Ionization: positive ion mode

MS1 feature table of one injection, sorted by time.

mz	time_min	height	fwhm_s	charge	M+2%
141.963	5.01	4.8e1	6	-	-
139.027	5.01	1.4e1	10	-	-
111.024	5.01	7.7e1	6	-	-
437.146	5.02	4.1e1	3	-	-
595.207	5.02	2.9e1	5	-	-
130.006	5.02	9.1e0	3	-	-
130.972	5.03	7.9e1	4	-	-
625.131	5.03	8.3e0	5	-	-
655.166	5.06	3.9e1	3	-	-
147.044	5.06	9.1e0	5	-	-
199.975	5.08	7.9e0	4	-	-
110.020	5.11	2.6e1	4	-	-
169.981	5.11	1.3e1	5	-	-
102.012	5.12	1.3e1	6	-	-
130.012	5.12	1.2e1	5	-	-
130.970	5.12	8.6e1	15	-	-
141.960	5.12	4.7e1	9	-	-
149.948	5.12	1.1e1	6	-	-
113.963	5.14	3.4e1	4	-	-
102.034	5.14	9.8e0	4	-	-
594.251	5.16	1.3e1	4	-	-
100.501	5.16	1.2e1	4	-	-
128.957	5.17	3.7e1	7	-	-
141.005	5.17	6.3e0	5	-	-
111.982	5.20	1.4e1	5	-	-
129.047	5.20	8.5e0	4	-	-
117.947	5.20	6.1e0	6	-	-
371.198	5.24	1.2e1	5	-	-
112.015	5.25	3.5e1	11	-	-
186.957	5.27	7.5e1	7	-	-
158.002	5.29	2.6e1	5	-	-
988.268	5.31	9.6e1	2	-	-
592.045	5.31	5.7e1	4	-	-
629.097	5.31	2.3e1	3	-	-
526.104	5.32	1.6e1	4	-	-
186.965	5.33	6.6e1	3	-	-
156.987	5.33	1.1e1	4	-	-
859.144	5.36	8.2e0	4	-	-
113.969	5.37	3.7e1	3	-	-
479.083	5.37	9.1e0	4	-	-
112.019	5.38	3.0e1	7	-	-
520.237	5.39	5.4e1	5	-	-
159.967	5.39	2.4e1	7	-	-
143.044	5.39	7.1e0	5	-	-
100.018	5.39	6.1e0	4	-	-
201.009	5.40	1.3e1	3	-	-
209.080	5.41	6.1e0	4	-	-
102.042	5.41	4.9e0	5	-	-
801.239	5.43	9.8e0	4	-	-
169.985	5.44	1.6e1	4	-	-
147.053	5.44	9.1e0	8	-	-
275.872	5.44	6.1e0	4	-	-
126.978	5.45	6.1e0	5	-	-
110.031	5.47	9.9e0	4	-	-
757.202	5.49	7.1e0	3	-	-
113.966	5.51	3.6e1	10	-	-
110.017	5.51	2.5e1	3	-	-
102.092	5.51	8.1e0	9	-	-
141.965	5.54	5.4e1	5	-	-
128.954	5.54	3.1e1	7	-	-
111.022	5.56	9.7e1	24	-	-
112.019	5.56	3.7e1	4	-	-
112.972	5.56	4.1e0	4	-	-
130.969	5.57	8.9e1	16	-	-
115.965	5.57	5.1e0	5	-	-
172.000	5.60	2.7e1	3	-	-
186.958	5.61	7.3e1	7	-	-
111.516	5.61	9.2e0	3	-	-
158.005	5.63	3.8e1	10	-	-
681.191	5.63	2.3e1	5	-	-
660.189	5.64	6.0e1	3	-	-
681.137	5.64	9.7e0	5	-	-
492.125	5.64	7.1e0	4	-	-
124.961	5.64	4.1e0	4	-	-
100.508	5.66	1.1e1	9	-	-
429.121	5.67	1.9e1	2	-	-
112.964	5.67	1.2e1	5	-	-
102.099	5.67	5.1e0	5	-	-
141.964	5.67	5.8e1	4	-	-
112.015	5.67	4.3e1	7	-	-
804.289	5.67	1.4e1	5	-	-
113.967	5.70	4.5e1	8	-	-
128.950	5.71	3.0e1	3	-	-
159.965	5.72	2.8e1	8	-	-
711.193	5.73	8.0e1	3	-	-
771.217	5.74	6.2e1	5	-	-
141.968	5.74	5.3e1	4	-	-
182.973	5.74	2.2e1	5	-	-
143.048	5.75	7.1e0	4	-	-
179.064	5.75	5.6e0	3	-	-
101.042	5.77	1.0e1	8	-	-
130.969	5.78	9.0e1	11	-	-
125.965	5.78	4.1e0	4	-	-
156.971	5.78	1.9e1	5	-	-
129.054	5.78	1.3e1	4	-	-
172.001	5.80	2.3e1	8	-	-
613.323	5.81	3.2e1	3	-	-
102.511	5.81	6.1e0	4	-	-
699.243	5.81	3.0e0	4	-	-
200.012	5.82	5.4e0	5	-	-
147.985	5.82	4.6e0	4	-	-
187.969	5.82	4.1e0	3	-	-
111.986	5.83	1.5e1	4	-	-
140.996	5.83	8.1e0	6	-	-
112.520	5.83	5.1e0	3	-	-
111.520	5.83	9.1e0	3	-	-
184.990	5.84	2.7e1	4	-	-
140.961	5.84	6.1e0	6	-	-
113.969	5.85	3.9e1	8	-	-
139.021	5.86	1.6e1	4	-	-
226.062	5.86	8.1e0	4	-	-
157.030	5.86	6.1e0	7	-	-
111.524	5.87	1.6e1	4	-	-
144.982	5.87	9.1e0	5	-	-
102.040	5.87	6.7e0	5	-	-
165.016	5.88	7.7e0	4	-	-
186.960	5.89	8.2e1	7	-	-
112.016	5.89	3.3e1	3	-	-
128.946	5.89	3.2e1	5	-	-
102.086	5.91	4.1e0	3	-	-
115.971	5.94	1.1e1	6	-	-
113.971	5.94	4.1e1	3	-	-
741.176	5.94	4.2e0	5	-	-
126.970	5.96	5.1e0	5	-	-
112.016	5.98	4.2e1	4	-	-
745.175	6.00	1.5e1	6	-	-
153.962	6.02	1.1e1	5	-	-
141.960	6.04	5.9e1	5	-	-
114.968	6.04	9.0e0	4	-	-
699.206	6.05	8.9e1	4	-	-
186.962	6.05	8.4e1	3	-	-
110.023	6.05	3.5e1	17	-	-
102.508	6.05	8.1e0	3	-	-
111.524	6.06	1.2e1	5	-	-
128.962	6.07	2.7e1	5	-	-
689.215	6.11	7.4e1	4	-	-
113.960	6.11	3.5e1	5	-	-
158.004	6.15	3.1e1	5	-	-
156.976	6.15	2.4e1	5	-	-
141.966	6.16	6.0e1	5	-	-
128.960	6.16	4.2e1	4	-	-
110.017	6.16	3.9e1	7	-	-
147.964	6.19	1.4e1	3	-	-
115.964	6.19	1.0e1	4	-	-
102.510	6.20	7.4e0	6	-	-
112.018	6.22	4.2e1	14	-	-
241.885	6.22	1.3e1	3	-	-
186.955	6.24	7.3e1	4	-	-
659.206	6.24	2.1e1	4	-	-
112.520	6.25	1.3e1	7	-	-
399.207	6.27	4.1e1	5	-	-
482.294	6.27	7.1e0	4	-	-
101.038	6.31	9.5e0	5	-	-
114.966	6.31	9.1e0	4	-	-
113.964	6.33	3.9e1	5	-	-
112.020	6.34	5.7e1	3	-	-
141.962	6.34	5.4e1	10	-	-
171.997	6.35	3.1e1	5	-	-
147.044	6.35	4.1e0	4	-	-
149.960	6.38	1.9e1	3	-	-
100.509	6.40	1.7e1	3	-	-
102.091	6.42	9.0e0	6	-	-
128.960	6.43	4.0e1	5	-	-
102.007	6.44	1.0e1	5	-	-
141.963	6.48	5.8e1	7	-	-
149.959	6.48	2.1e1	4	-	-
117.926	6.48	5.1e0	10	-	-
147.960	6.48	4.1e0	4	-	-
201.018	6.49	1.3e1	8	-	-
110.537	6.51	6.1e0	6	-	-
131.966	6.52	8.4e0	5	-	-
139.023	6.54	1.3e1	4	-	-
128.956	6.55	5.0e1	7	-	-
143.040	6.55	1.2e1	8	-	-
145.953	6.55	1.1e1	3	-	-
112.022	6.56	4.2e1	4	-	-
110.020	6.58	4.1e1	25	-	-
223.992	6.58	8.9e0	3	-	-
113.967	6.60	4.5e1	5	-	-
258.907	6.60	1.0e1	6	-	-
149.957	6.61	1.8e1	5	-	-
125.976	6.61	6.4e0	4	-	-
186.961	6.62	9.6e1	32	-	-
201.008	6.62	1.5e1	6	-	-
172.973	6.62	1.2e1	5	-	-
303.095	6.63	3.0e0	5	-	-
182.978	6.65	2.6e1	9	-	-
110.520	6.66	6.1e0	6	-	-
154.974	6.67	9.1e0	5	-	-
158.007	6.68	3.6e1	8	-	-
159.966	6.68	2.7e1	3	-	-
143.954	6.68	1.6e1	2	-	-
129.041	6.68	6.1e0	3	-	-
125.971	6.68	6.1e0	4	-	-
102.509	6.68	6.1e0	6	-	-
145.942	6.71	1.6e1	2	-	-
111.521	6.72	1.4e1	6	-	-
115.966	6.72	7.1e0	7	-	-
184.988	6.73	2.2e1	3	-	-
117.934	6.74	6.1e0	5	-	-
